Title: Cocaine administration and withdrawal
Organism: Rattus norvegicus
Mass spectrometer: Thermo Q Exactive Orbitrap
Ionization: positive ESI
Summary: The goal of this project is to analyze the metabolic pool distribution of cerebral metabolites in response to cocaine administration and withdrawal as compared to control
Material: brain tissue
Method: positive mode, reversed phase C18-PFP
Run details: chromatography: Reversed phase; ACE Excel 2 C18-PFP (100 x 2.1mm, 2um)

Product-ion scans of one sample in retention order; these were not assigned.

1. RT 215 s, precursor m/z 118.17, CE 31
72.09 <100>

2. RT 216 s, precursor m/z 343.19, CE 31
326.16 <9>
325.18 <11>
222.13 <100>
221.15 <78>
220.28 <13>
210.14 <67>
209.15 <55>
208.16 <8>
192.12 <5>
191.11 <3>
148.18 <3>
136.14 <5>
135.11 <35>
134.15 <41>
133.31 <4>

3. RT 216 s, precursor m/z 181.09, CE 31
163.06 <5>
162.01 <4>
148.97 <25>
135.10 <23>
134.13 <100>
133.14 <65>
132.11 <3>

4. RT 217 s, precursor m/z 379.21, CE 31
370.62 <100>
362.17 <83>

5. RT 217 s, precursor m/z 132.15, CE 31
86.24 <100>

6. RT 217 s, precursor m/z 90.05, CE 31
72.12 <100>
62.22 <32>
61.53 <31>
60.44 <4>
57.14 <4>

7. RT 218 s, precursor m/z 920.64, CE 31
890.98 <27>
881.75 <8>
854.49 <5>
853.18 <100>
852.50 <7>
847.34 <4>
846.71 <5>
823.38 <56>
817.86 <4>
813.87 <9>
785.62 <25>
728.01 <3>
500.25 <10>

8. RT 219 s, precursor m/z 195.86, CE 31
178.07 <6>
177.07 <4>
163.90 <100>

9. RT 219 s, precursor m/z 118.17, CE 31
72.11 <100>

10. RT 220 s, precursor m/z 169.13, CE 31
151.11 <100>
150.11 <89>
141.10 <17>
136.96 <14>
123.17 <3>

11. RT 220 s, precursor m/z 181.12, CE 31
163.09 <4>
162.04 <4>
149.01 <34>
135.17 <21>
134.15 <100>
133.09 <58>

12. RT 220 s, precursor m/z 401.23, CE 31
392.68 <100>
384.23 <92>
295.45 <4>
